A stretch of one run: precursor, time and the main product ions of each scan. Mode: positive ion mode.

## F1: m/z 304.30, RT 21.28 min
- 212.2373,100
- 213.2404,15
- 273.8185,11
- 204.1588,8
- 91.0542,3
- 204.0739,2
- 204.2439,2
- 199.0093,2
- 251.8720,1
- 286.9576,1
- 264.1026,1
- 161.1978,1
- 292.0740,1
- 100.8930,1
- 138.8348,1
- 230.7919,1
- 185.9629,1
- 211.9232,1
- 201.9521,1
- 137.1608,1
- 277.7703,1
- 132.8249,1
- 186.8560,1
- 243.2250,1

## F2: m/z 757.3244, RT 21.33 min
- 653.2772,100
- 567.2405,97
- 481.2044,93
- 471.1835,73
- 557.2201,65
- 395.1674,60
- 643.2568,40
- 385.1469,34
- 281.0995,29
- 367.1362,28
- 654.2806,28
- 568.2440,23
- 309.1308,20
- 482.2074,18
- 558.2239,15
- 453.1730,14
- 472.1868,13
- 299.1101,12
- 644.2601,11
- 273.8186,9
- 396.1705,9
- 204.1599,7
- 386.1504,5
- 539.2094,4
- 368.1392,4
- 454.1755,3
- 282.1029,3
- 223.0941,2
- 644.7820,2
- 310.1339,2
- 447.7683,2
- 284.0777,2
- 713.2970,2
- 204.0756,1
- 264.1039,1
- 251.8699,1

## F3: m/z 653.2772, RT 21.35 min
- 567.2402,100
- 453.1728,69
- 395.1676,63
- 481.2044,61
- 367.1361,59
- 273.8184,51
- 539.2097,30
- 204.1630,28
- 309.1313,26
- 568.2441,23
- 281.0996,22
- 644.7631,13
- 284.0776,11
- 482.2067,10
- 454.1777,9
- 368.1392,8
- 251.8605,8
- 199.0027,8
- 328.9626,8
- 204.0794,7
- 447.7516,7
- 264.1038,7
- 204.2499,6
- 540.2125,6
- 444.0115,6
- 204.1800,6
- 356.9813,6
- 204.2385,6
- 223.0944,6
- 353.1017,6
- 396.1687,6
- 378.3408,5
- 553.7028,5
- 338.7086,5
- 270.1131,5
- 415.2144,5

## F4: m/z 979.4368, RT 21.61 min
- 893.4003,100
- 703.3171,56
- 617.2808,55
- 603.2650,53
- 517.2283,52
- 961.4265,48
- 875.3906,46
- 531.2435,44
- 789.3529,44
- 431.1914,34
- 689.3014,32
- 345.1544,26
- 635.2908,25
- 445.2067,23
- 273.8187,21
- 807.3636,21
- 549.2535,20
- 721.3276,17
- 775.3375,17
- 535.2391,17
- 463.2175,15
- 359.1699,14
- 621.2762,13
- 449.2017,12
- 771.3441,11
- 327.1437,11
- 599.2688,10
- 685.3076,10
- 861.3726,9
- 427.1960,8
- 341.1594,8
- 413.1820,8
- 499.2177,7
- 857.3779,7
- 644.7590,7
- 974.0109,7

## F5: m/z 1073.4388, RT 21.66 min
- 797.3196,100
- 883.3560,98
- 711.2825,96
- 625.2467,96
- 969.3920,87
- 539.2095,75
- 987.4022,73
- 815.3298,66
- 729.2929,64
- 901.3666,62
- 643.2573,60
- 453.1733,56
- 884.3599,38
- 970.3956,38
- 557.2204,37
- 798.3225,35
- 367.1365,33
- 988.4059,32
- 712.2861,29
- 626.2503,26
- 902.3699,24
- 816.3329,21
- 730.2970,19
- 540.2133,16
- 644.2606,16
- 471.1839,15
- 454.1766,11
- 558.2239,8
- 385.1473,8
- 368.1399,5
- 472.1874,3
- 971.3961,2
- 799.3266,2
- 989.4080,2
- 885.3615,2
- 1029.4121,2

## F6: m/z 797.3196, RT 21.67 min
- 711.2823,100
- 625.2463,84
- 539.2096,82
- 453.1732,78
- 367.1363,35
- 712.2857,31
- 273.8188,21
- 626.2499,19
- 281.0995,17
- 540.2125,16
- 454.1763,12
- 368.1392,4
- 644.7441,4
- 264.1041,3
- 789.0446,3
- 488.4070,2
- 701.0638,2
- 328.9471,2
- 332.6855,2
- 565.4064,2
- 527.4792,2
- 373.1878,2
- 273.0497,2
- 672.7382,2
- 608.1859,2
- 350.1615,2
- 762.0237,2
- 276.1324,2
- 223.7658,2
- 303.2464,2
- 278.1996,2
- 251.0012,2
- 557.7798,2

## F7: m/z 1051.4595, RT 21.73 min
- 603.2649,100
- 689.3026,87
- 965.4221,82
- 517.2279,76
- 775.3369,63
- 431.1913,47
- 861.3747,41
- 947.4099,41
- 345.1549,32
- 621.2750,27
- 1033.4448,26
- 535.2390,26
- 707.3126,24
- 793.3507,19
- 757.3282,18
- 879.3856,18
- 974.0791,18
- 974.1691,17
- 973.8824,16
- 499.2204,15
- 449.2021,15
- 671.2915,14
- 644.7488,13
- 284.0787,12
- 413.1803,12
- 843.3655,11
- 585.2524,11
- 447.7413,10
- 1007.4186,10
- 328.9530,10
- 805.1707,9
- 327.1444,8
- 1015.4330,8
- 816.6246,8
- 537.4144,7
- 725.4493,7

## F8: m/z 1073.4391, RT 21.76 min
- 711.2819,100
- 883.3552,99
- 797.3188,97
- 625.2461,97
- 969.3914,90
- 987.4016,77
- 539.2090,74
- 815.3291,67
- 729.2927,66
- 901.3658,63
- 643.2565,60
- 453.1729,55
- 970.3947,39
- 557.2200,36
- 884.3589,35
- 367.1362,33
- 798.3228,31
- 988.4053,31
- 712.2854,27
- 902.3693,25
- 626.2496,24
- 816.3327,22
- 730.2961,19
- 540.2127,16
- 471.1834,16
- 644.2598,14
- 454.1762,10
- 385.1469,8
- 558.2235,7
- 368.1399,5
- 472.1876,2
- 973.9882,2
- 1029.4127,2
- 712.1006,1
- 970.6949,1
- 971.3873,1

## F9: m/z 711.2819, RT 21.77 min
- 625.2468,100
- 453.1733,90
- 539.2100,75
- 367.1364,55
- 281.0997,28
- 626.2504,20
- 204.1582,15
- 540.2135,15
- 454.1774,12
- 368.1404,8
- 644.7482,5
- 273.8187,4
- 251.8534,4
- 272.2007,4
- 204.0742,3
- 447.7415,3
- 328.9511,3
- 272.2257,3
- 272.2896,3
- 198.9956,3
- 204.2422,3
- 272.1042,3
- 265.7182,2
- 426.0155,2
- 272.0882,2
- 272.1611,2
- 243.1742,2
- 204.2500,2
- 632.3931,2
- 272.0441,2
- 272.1399,2
- 272.2679,2
- 213.1006,2
- 384.4530,2
- 475.1165,2
- 238.8108,2

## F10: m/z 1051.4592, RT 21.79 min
- 603.2641,100
- 965.4199,96
- 689.3005,87
- 775.3362,77
- 517.2271,70
- 431.1908,47
- 861.3731,45
- 947.4097,36
- 621.2743,32
- 535.2382,32
- 345.1540,30
- 707.3107,30
- 1033.4462,28
- 879.3826,22
- 793.3453,19
- 327.1441,17
- 449.2012,16
- 973.9300,15
- 671.2902,13
- 499.2166,13
- 413.1801,12
- 843.3638,11
- 757.3235,11
- 585.2530,10
- 363.1646,9
- 805.1744,8
- 644.7530,8
- 1007.4224,8
- 1015.4308,7
- 929.4083,6
- 284.0787,6
- 951.4968,6
- 328.9580,5
- 1017.1238,5
- 840.4464,5
- 970.5994,5

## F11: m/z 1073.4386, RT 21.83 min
- 797.3199,100
- 711.2829,99
- 883.3564,95
- 625.2469,93
- 969.3926,92
- 987.4025,76
- 539.2098,74
- 815.3301,68
- 729.2935,67
- 901.3669,64
- 643.2577,60
- 453.1736,53
- 884.3600,38
- 970.3961,38
- 557.2207,35
- 367.1367,35
- 798.3233,34
- 988.4061,31
- 712.2861,27
- 626.2502,24
- 902.3705,24
- 816.3339,23
- 730.2970,18
- 540.2134,16
- 471.1840,14
- 644.2607,13
- 454.1769,10
- 385.1472,7
- 558.2241,6
- 368.1400,4
- 974.0164,2
- 1029.4135,2
- 472.1883,2
- 712.1039,1
- 644.7419,1
- 970.7206,1

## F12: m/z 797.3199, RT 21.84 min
- 711.2824,100
- 539.2096,78
- 625.2466,76
- 453.1729,73
- 367.1363,32
- 712.2854,28
- 626.2492,18
- 281.0997,16
- 540.2130,15
- 454.1769,9
- 644.7353,6
- 251.8509,5
- 284.0780,5
- 273.8182,5
- 328.9471,5
- 272.1574,4
- 272.2005,4
- 272.2413,4
- 271.9453,4
- 272.2962,4
- 447.7338,4
- 272.2852,4
- 272.0148,3
- 272.1228,3
- 270.7709,3
- 613.6349,3
- 790.6627,3
- 470.3629,3
- 334.9412,3
- 403.6909,3
- 616.8975,3
- 271.2345,3
- 598.9852,3
- 558.7831,3
- 272.2715,2

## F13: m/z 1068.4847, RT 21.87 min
- 603.2645,100
- 517.2274,89
- 431.1907,73
- 689.3002,66
- 775.3369,50
- 965.4210,40
- 345.1540,38
- 861.3734,33
- 535.2382,31
- 327.1440,29
- 974.1507,27
- 621.2749,24
- 449.2018,24
- 1033.4479,24
- 879.3873,23
- 499.2187,23
- 947.4090,20
- 413.1809,20
- 707.3095,19
- 585.2520,17
- 793.3464,16
- 671.2902,15
- 757.3300,12
- 644.7302,12
- 1007.3808,11
- 363.1646,9
- 805.1523,8
- 1064.0710,7
- 284.0782,7
- 966.4094,6
- 396.9248,6
- 518.2369,6
- 902.3882,6
- 296.1239,5
- 405.0929,5
- 855.2994,5

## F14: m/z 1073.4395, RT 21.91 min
- 797.3190,100
- 883.3552,92
- 711.2823,92
- 625.2463,86
- 987.4014,82
- 969.3914,79
- 539.2094,67
- 815.3297,64
- 901.3661,61
- 643.2570,60
- 729.2920,59
- 453.1728,45
- 884.3591,40
- 970.3959,38
- 367.1361,35
- 712.2861,35
- 798.3223,34
- 988.4061,32
- 557.2207,31
- 626.2494,26
- 902.3705,22
- 730.2974,20
- 816.3333,19
- 471.1832,16
- 540.2134,15
- 644.2597,13
- 971.3975,12
- 454.1756,10
- 799.3310,9
- 973.9813,9
- 885.3635,9
- 713.2801,8
- 903.3759,8
- 974.0872,7
- 974.1703,7
- 558.2221,7

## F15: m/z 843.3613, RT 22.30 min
- 739.3131,100
- 653.2771,95
- 567.2406,85
- 481.2044,74
- 557.2199,69
- 643.2568,61
- 471.1836,50
- 729.2924,41
- 740.3162,34
- 367.1361,29
- 395.1673,26
- 654.2809,25
- 453.1730,22
- 568.2435,20
- 281.0995,17
- 644.2597,16
- 482.2073,14
- 385.1472,14
- 309.1310,13
- 558.2236,12
- 730.2967,11
- 539.2092,10
- 273.8185,8
- 472.1872,8
- 299.1099,7
- 396.1707,5
- 368.1390,5
- 454.1766,4
- 625.2460,3
- 386.1509,3
- 644.8043,2
- 540.2131,2
- 284.0784,2
- 328.9804,2
- 310.1335,1
- 651.9694,1

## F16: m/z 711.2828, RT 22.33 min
- 625.2466,100
- 453.1734,92
- 539.2098,85
- 367.1364,71
- 281.0997,39
- 626.2501,29
- 454.1769,20
- 540.2129,18
- 273.8187,15
- 204.1609,10
- 368.1402,10
- 282.1026,4
- 644.7985,3
- 284.0788,2
- 510.0825,2
- 264.1047,2
- 199.0099,2
- 447.7758,2
- 366.4322,2
- 251.8718,2
- 620.9855,2
- 225.7878,2
- 373.1706,2
- 204.2452,2
- 411.2865,2
- 379.4206,1
- 651.3522,1
- 199.0179,1
- 316.2656,1
- 282.7459,1

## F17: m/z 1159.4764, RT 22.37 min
- 883.3559,100
- 797.3195,96
- 711.2828,94
- 625.2467,90
- 969.3920,88
- 1055.4291,88
- 1073.4390,71
- 815.3298,69
- 901.3664,67
- 539.2098,62
- 987.4020,60
- 729.2933,58
- 643.2575,50
- 1056.4314,44
- 453.1734,43
- 1074.4430,39
- 970.3953,36
- 884.3604,36
- 798.3238,31
- 712.2863,27
- 902.3699,25
- 988.4056,24
- 816.3344,24
- 367.1367,22
- 557.2205,22
- 626.2506,22
- 730.2971,16
- 540.2131,14
- 644.2607,13
- 471.1840,12
- 1096.8192,8
- 974.1095,8
- 454.1764,8
- 558.2244,6
- 385.1479,5
- 644.8006,3

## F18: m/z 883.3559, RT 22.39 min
- 797.3188,100
- 625.2466,83
- 711.2828,77
- 539.2094,76
- 453.1732,54
- 798.3216,26
- 367.1367,22
- 712.2834,19
- 626.2506,19
- 281.0992,15
- 540.2137,14
- 273.8191,10
- 251.8774,9
- 272.2914,9
- 644.8026,8
- 272.2195,8
- 328.9827,8
- 447.7793,7
- 284.0786,7
- 272.2061,7
- 454.1756,6
- 816.6500,6
- 272.1393,6
- 625.0307,5
- 757.1843,5
- 858.2210,5
- 272.3293,5
- 569.6746,5
- 272.1685,5
- 352.8296,4
- 352.8563,4
- 344.4147,4
- 501.2537,4
- 272.0189,4
- 230.1399,4
- 272.8388,4

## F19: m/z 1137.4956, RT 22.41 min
- 603.2640,100
- 1051.4570,86
- 689.3005,85
- 775.3366,68
- 861.3737,64
- 517.2273,64
- 431.1911,39
- 947.4102,39
- 1033.4457,36
- 707.3110,29
- 621.2749,28
- 793.3481,24
- 671.2917,21
- 965.4210,20
- 327.1436,20
- 535.2375,19
- 345.1538,19
- 757.3268,19
- 1097.3685,18
- 879.3839,16
- 499.2174,16
- 585.2546,14
- 413.1805,14
- 929.3983,13
- 843.3660,12
- 449.2010,11
- 974.1524,8
- 1015.4318,8
- 974.0612,7
- 1119.4734,6
- 973.9869,6
- 1101.4702,6
- 644.7987,5
- 1086.9071,5
- 363.1649,4
- 447.7780,4

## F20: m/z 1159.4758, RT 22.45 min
- 883.3566,100
- 797.3201,99
- 711.2830,92
- 969.3929,92
- 1055.4299,90
- 625.2471,88
- 1073.4395,75
- 815.3303,67
- 901.3670,67
- 539.2100,66
- 987.4029,63
- 729.2934,61
- 643.2577,46
- 453.1737,46
- 1056.4327,42
- 970.3964,39
- 884.3607,38
- 1074.4440,36
- 798.3237,34
- 712.2863,28
- 988.4064,25
- 367.1367,25
- 902.3705,25
- 557.2209,23
- 626.2505,22
- 816.3340,21
- 730.2969,17
- 540.2134,14
- 644.2609,12
- 471.1844,12
- 454.1775,8
- 385.1473,5
- 558.2241,5
- 368.1400,4
- 1097.7844,3
- 974.1026,3

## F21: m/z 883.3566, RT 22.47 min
- 797.3192,100
- 625.2462,86
- 711.2825,71
- 539.2096,65
- 453.1729,48
- 273.8185,28
- 367.1363,27
- 798.3226,27
- 626.2484,18
- 712.2874,17
- 281.1000,11
- 540.2135,10
- 454.1770,8
- 644.7737,6
- 284.0793,4
- 264.1045,4
- 328.9655,4
- 681.7090,4
- 816.6626,4
- 600.9941,3
- 805.1613,3
- 830.7651,3
- 650.3920,3
- 616.8483,3
- 255.9224,3
- 322.1389,3
- 418.3604,3
- 468.0851,3
- 782.4072,3
- 300.9558,3
- 472.2916,3
- 504.9952,3
- 515.1035,3
- 339.3085,3
- 630.6310,3
- 574.5058,2

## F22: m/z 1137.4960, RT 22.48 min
- 689.3005,100
- 603.2640,98
- 1051.4563,93
- 775.3375,70
- 517.2272,68
- 861.3735,63
- 431.1906,56
- 1033.4448,44
- 947.4091,40
- 621.2752,32
- 707.3110,31
- 793.3478,30
- 1097.8394,29
- 535.2394,22
- 965.4216,20
- 499.2174,18
- 757.3246,16
- 974.1099,16
- 671.2885,16
- 345.1550,16
- 879.3827,14
- 929.3994,13
- 413.1802,13
- 585.2519,12
- 327.1440,12
- 449.2012,11
- 843.3682,10
- 644.7771,10
- 1119.4882,9
- 1101.9144,7
- 805.1771,7
- 1007.4599,6
- 1015.4277,6
- 328.9677,6
- 974.0021,6
- 972.5527,6

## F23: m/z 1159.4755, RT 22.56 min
- 797.3201,100
- 883.3568,98
- 711.2830,96
- 969.3927,92
- 1055.4298,88
- 625.2471,88
- 1073.4397,75
- 815.3304,69
- 539.2100,66
- 901.3670,66
- 729.2937,63
- 987.4031,63
- 643.2577,51
- 453.1737,47
- 1056.4326,42
- 970.3962,40
- 884.3606,38
- 1074.4437,37
- 798.3240,35
- 712.2865,27
- 902.3709,26
- 367.1369,25
- 988.4066,25
- 557.2209,24
- 626.2505,24
- 816.3342,23
- 730.2972,17
- 540.2132,15
- 644.2609,13
- 471.1841,12
- 454.1768,8
- 558.2241,6
- 385.1476,5
- 368.1403,4
- 1075.4501,3
- 971.3957,3

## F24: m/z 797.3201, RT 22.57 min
- 711.2829,100
- 539.2100,85
- 625.2467,81
- 453.1734,80
- 367.1367,29
- 712.2867,27
- 626.2502,19
- 281.0997,16
- 540.2145,15
- 454.1761,10
- 644.8323,7
- 273.8193,6
- 272.2126,5
- 368.1390,5
- 284.0792,4
- 272.1554,4
- 272.1362,4
- 272.3253,3
- 651.9381,3
- 788.8653,3
- 334.9435,3
- 763.9316,3
- 272.1118,3
- 272.0528,3
- 561.3882,3
- 568.9599,3
- 430.8190,3
- 271.8595,3
- 272.1779,3
- 622.4098,3
- 380.1674,3
- 735.2748,3
- 787.3723,2
- 254.9368,2
- 226.7699,2
- 409.8398,2

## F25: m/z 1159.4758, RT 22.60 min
- 883.3554,100
- 797.3190,97
- 969.3916,95
- 711.2823,91
- 1055.4282,89
- 625.2464,87
- 1073.4377,73
- 815.3293,69
- 901.3662,67
- 729.2925,60
- 987.4016,60
- 539.2094,58
- 643.2569,50
- 453.1731,42
- 884.3594,42
- 970.3948,41
- 1056.4314,41
- 1074.4423,37
- 798.3221,36
- 712.2857,30
- 902.3694,26
- 988.4059,26
- 626.2502,25
- 816.3322,24
- 557.2201,23
- 367.1361,23
- 730.2964,19
- 540.2128,16
- 644.2602,13
- 1057.4362,13
- 971.3979,11
- 471.1837,11
- 1075.4453,11
- 454.1762,11
- 885.3611,9
- 989.4077,7

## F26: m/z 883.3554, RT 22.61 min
- 797.3182,100
- 711.2823,62
- 625.2454,59
- 539.2089,55
- 453.1728,48
- 273.8182,45
- 798.3234,25
- 367.1358,20
- 626.2496,17
- 712.2855,14
- 540.2127,11
- 284.0780,9
- 644.8103,9
- 816.6484,7
- 281.0989,7
- 593.3855,7
- 616.5179,6
- 328.9818,6
- 447.7806,6
- 451.1511,6
- 617.0119,6
- 418.3951,5
- 466.8832,5
- 377.7556,5
- 765.2440,5
- 405.2721,5
- 638.7822,4
- 445.0652,4
- 463.4904,4
- 484.3728,4
- 278.9055,4
- 266.2114,4

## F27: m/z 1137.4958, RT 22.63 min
- 603.2641,100
- 689.3007,88
- 1051.4575,85
- 775.3370,75
- 517.2275,70
- 861.3732,62
- 431.1909,52
- 1033.4452,38
- 947.4092,36
- 621.2745,32
- 793.3473,31
- 707.3118,27
- 535.2390,22
- 1052.4620,20
- 345.1541,19
- 1096.6277,19
- 1119.4862,18
- 965.4207,17
- 879.3802,17
- 671.2904,16
- 757.3269,16
- 327.1440,15
- 843.3604,14
- 585.2541,14
- 974.1529,14
- 499.2175,13
- 413.1799,12
- 604.2673,11
- 449.2023,11
- 776.3417,11
- 690.3026,10
- 1034.4497,10
- 929.4017,9
- 862.3817,9
- 948.4116,7
- 518.2299,7

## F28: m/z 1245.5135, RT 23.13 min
- 797.3195,100
- 883.3559,97
- 969.3921,94
- 711.2825,91
- 1055.4292,89
- 1141.4653,84
- 625.2465,80
- 1159.4758,77
- 901.3663,66
- 815.3297,65
- 987.4022,64
- 1073.4386,61
- 539.2096,57
- 729.2931,55
- 1142.4695,49
- 1056.4321,45
- 453.1733,44
- 1160.4795,42
- 970.3956,42
- 884.3600,42
- 798.3229,37
- 643.2571,36
- 1074.4426,31
- 712.2861,29
- 988.4064,29
- 902.3701,27
- 626.2500,21
- 816.3333,21
- 557.2203,17
- 367.1364,17
- 730.2966,15
- 540.2134,14
- 644.2602,9
- 471.1837,9
- 454.1765,9
- 1096.2692,4

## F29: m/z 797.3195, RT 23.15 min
- 711.2823,100
- 539.2094,85
- 453.1730,82
- 625.2462,81
- 367.1361,35
- 712.2855,33
- 626.2496,24
- 273.8185,20
- 281.0993,16
- 540.2126,16
- 454.1755,15
- 368.1407,4
- 644.7318,4
- 251.8497,4
- 264.1034,3
- 284.0774,3
- 328.9469,3
- 447.7340,3
- 652.0974,2
- 213.8407,2
- 771.1243,2
- 286.3047,2
- 561.3377,2
- 442.6529,2
- 631.1988,2
- 205.1877,2
- 574.4484,2
- 403.6598,2
- 510.3729,2
- 223.8900,2
- 462.8202,2
- 521.2288,2
- 468.1465,2
- 211.8960,2
- 246.7629,2
- 329.9014,2

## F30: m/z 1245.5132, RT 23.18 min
- 883.3555,100
- 797.3192,98
- 711.2823,93
- 969.3917,91
- 1055.4287,91
- 1141.4645,84
- 625.2463,81
- 1159.4750,76
- 901.3661,69
- 987.4018,67
- 815.3295,65
- 539.2094,62
- 1073.4382,61
- 729.2928,52
- 1056.4312,48
- 453.1732,47
- 1142.4691,47
- 970.3953,45
- 884.3594,44
- 1160.4790,42
- 798.3223,36
- 643.2571,35
- 1074.4423,30
- 712.2858,30
- 988.4052,29
- 902.3697,27
- 816.3326,23
- 626.2499,22
- 557.2202,18
- 730.2963,17
- 367.1363,17
- 540.2128,16
- 644.2604,10
- 471.1838,9
- 454.1763,9
- 1143.4729,6

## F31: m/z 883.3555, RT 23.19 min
- 797.3191,100
- 625.2465,75
- 711.2827,73
- 539.2098,68
- 453.1732,52
- 798.3238,32
- 367.1365,23
- 712.2855,21
- 626.2497,19
- 273.8189,13
- 540.2134,13
- 281.0998,9
- 454.1767,8
- 644.7334,3
- 284.0788,3
- 368.1398,3
- 251.8484,2
- 264.1040,2
- 447.7325,2
- 328.9430,2
- 260.7207,2
- 299.9553,2
- 601.1127,2
- 234.0532,2
- 301.0807,2
- 833.8093,1
- 316.9453,1
- 813.2008,1
- 567.5159,1
- 765.1261,1
- 492.6592,1
- 256.2094,1
- 260.2657,1
- 831.4218,1
- 584.4932,1
- 372.8335,1

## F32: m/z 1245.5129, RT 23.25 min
- 797.3194,100
- 883.3558,97
- 969.3917,95
- 711.2825,87
- 1055.4287,86
- 1141.4651,80
- 625.2465,77
- 1159.4755,75
- 901.3664,66
- 815.3295,65
- 987.4018,62
- 1073.4381,58
- 539.2095,56
- 729.2928,51
- 453.1732,44
- 1056.4316,44
- 1142.4692,43
- 1160.4790,43
- 970.3953,43
- 884.3597,39
- 643.2571,36
- 798.3227,35
- 1074.4425,30
- 712.2860,30
- 988.4058,29
- 902.3698,27
- 816.3328,22
- 626.2500,22
- 557.2205,18
- 730.2964,16
- 367.1364,16
- 540.2130,15
- 471.1841,9
- 454.1764,8
- 644.2604,8
- 558.2237,4

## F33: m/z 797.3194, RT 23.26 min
- 711.2824,100
- 539.2093,80
- 453.1732,78
- 625.2462,72
- 367.1361,30
- 273.8185,28
- 712.2864,24
- 281.0996,17
- 626.2507,17
- 540.2119,11
- 454.1750,11
- 328.9298,6
- 284.0789,5
- 644.7037,5
- 447.7113,4
- 249.8512,4
- 368.1380,4
- 264.1047,4
- 661.6797,4
- 745.5344,3
- 479.2677,3
- 660.5500,3
- 714.0718,3
- 522.6019,3
- 335.3419,3
- 458.1331,3
- 258.8570,3
- 219.9465,3
- 238.9930,3
- 230.2605,3
- 510.8946,3
- 539.6461,3
- 493.2810,3
- 265.7528,3
- 328.6601,2
- 623.6570,2

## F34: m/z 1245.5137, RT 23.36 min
- 969.3909,100
- 883.3547,98
- 1055.4285,93
- 797.3196,91
- 1141.4633,75
- 711.2820,75
- 901.3643,74
- 1159.4741,73
- 625.2460,70
- 815.3289,66
- 987.4020,58
- 1073.4390,52
- 729.2916,49
- 539.2087,46
- 884.3611,45
- 1056.4285,42
- 1160.4769,42
- 1142.4685,41
- 453.1730,41
- 1096.9325,40
- 798.3206,40
- 970.3920,39
- 974.0260,34
- 988.4048,32
- 712.2878,31
- 643.2555,30
- 816.3334,27
- 902.3737,24
- 1074.4420,23
- 626.2504,22
- 1232.7439,18
- 540.2125,15
- 644.6939,15
- 367.1361,13
- 885.3664,12
- 730.2920,12

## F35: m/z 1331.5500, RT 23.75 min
- 883.3551,100
- 969.3911,94
- 1055.4282,91
- 797.3185,90
- 1141.4637,90
- 711.2822,84
- 1227.5004,83
- 1245.5115,74
- 987.4014,73
- 1073.4379,69
- 625.2463,66
- 901.3658,65
- 1159.4747,60
- 815.3290,56
- 539.2095,53
- 729.2926,42
- 1228.5032,41
- 1246.5143,38
- 453.1729,36
- 1142.4679,35
- 1056.4312,34
- 884.3597,31
- 970.3953,30
- 643.2566,29
- 1160.4784,26
- 798.3222,23
- 1074.4420,22
- 988.4048,20
- 712.2856,18
- 902.3700,18
- 626.2499,13
- 816.3325,13
- 557.2206,12
- 730.2968,9
- 1097.4526,7
- 471.1833,7

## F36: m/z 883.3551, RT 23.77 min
- 797.3192,100
- 711.2826,73
- 539.2095,68
- 625.2469,68
- 453.1736,54
- 273.8187,38
- 798.3232,27
- 367.1365,21
- 712.2858,17
- 626.2496,14
- 540.2108,13
- 281.0997,9
- 644.7676,7
- 447.7523,6
- 284.0792,5
- 328.9614,5
- 272.3013,5
- 737.1325,5
- 547.9404,5
- 845.2617,4
- 547.5225,4
- 533.8143,4
- 447.7803,4
- 264.7854,4

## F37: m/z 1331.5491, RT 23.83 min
- 883.3562,100
- 797.3196,100
- 969.3923,93
- 1055.4292,88
- 711.2828,85
- 1141.4653,85
- 1227.5020,79
- 1245.5134,73
- 625.2467,72
- 1073.4386,65
- 901.3669,64
- 987.4025,63
- 1228.5054,59
- 539.2098,59
- 815.3299,59
- 1159.4760,57
- 1246.5162,53
- 1142.4698,53
- 1056.4320,52
- 970.3955,50
- 884.3600,46
- 729.2933,42
- 798.3232,41
- 453.1734,40
- 1160.4800,39
- 1074.4429,36
- 988.4062,33
- 712.2862,31
- 902.3702,31
- 643.2573,26
- 626.2504,25
- 816.3336,23
- 730.2972,15
- 557.2203,15
- 540.2128,13
- 454.1770,9

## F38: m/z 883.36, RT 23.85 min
- 797.3193,100
- 625.2463,81
- 539.2095,71
- 711.2825,69
- 453.1730,47
- 798.3220,32
- 367.1363,29
- 273.8184,28
- 712.2875,25
- 626.2498,21
- 540.2133,15
- 281.0995,13
- 454.1758,9
- 644.7430,5
- 284.0793,5
- 328.9499,5
- 295.2400,4
- 816.6292,3
- 625.9449,3
- 251.8496,3
- 631.6995,3
- 484.4064,3
- 824.6332,3
- 338.7592,3
- 428.8933,3
- 504.5225,3
- 362.1834,3
- 693.4928,3
- 466.6954,3

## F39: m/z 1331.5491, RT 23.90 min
- 883.3553,100
- 969.3912,96
- 797.3189,94
- 1141.4642,92
- 1055.4281,91
- 711.2822,86
- 1227.5004,82
- 1245.5121,75
- 625.2461,68
- 901.3660,66
- 987.4014,66
- 1073.4377,64
- 1159.4745,62
- 815.3292,57
- 539.2092,53
- 1228.5038,46
- 1056.4309,42
- 1246.5148,41
- 1142.4683,41
- 729.2925,41
- 970.3946,39
- 453.1730,35
- 884.3595,34
- 798.3220,32
- 1160.4783,30
- 1074.4420,27
- 988.4052,24
- 643.2567,24
- 712.2852,23
- 902.3695,22
- 816.3326,18
- 626.2495,17
- 557.2197,14
- 730.2961,11
- 540.2125,10
- 471.1834,6

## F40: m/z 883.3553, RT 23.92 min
- 797.3190,100
- 625.2466,67
- 711.2824,66
- 539.2098,60
- 273.8188,42
- 453.1731,40
- 798.3205,22
- 367.1367,20
- 540.2126,12
- 644.7222,12
- 281.0994,10
- 626.2468,10
- 712.2856,8
- 547.8643,7
- 328.9439,6
- 284.0785,6
- 251.8445,6
- 264.1052,6
- 324.7710,6
- 589.4295,5
- 663.9877,5
- 788.9347,5
- 279.9058,4
- 763.9529,4
- 652.0032,4
- 686.9328,4
- 244.8210,4
- 304.0987,4
- 504.2339,4
- 721.0236,4
- 430.9811,4

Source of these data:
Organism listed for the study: Bacteria
Acquired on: LTQ Orbitrap
Preparation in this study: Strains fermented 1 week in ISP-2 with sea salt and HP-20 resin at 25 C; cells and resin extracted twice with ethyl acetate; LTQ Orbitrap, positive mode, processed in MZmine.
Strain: isolate KP124
Material: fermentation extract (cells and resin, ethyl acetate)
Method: LTQ Orbitrap positive mode
Medium: ISP-2 broth with sea salt
Project: Using molecular networking for microbial secondary metabolite bioprocessing
MassIVE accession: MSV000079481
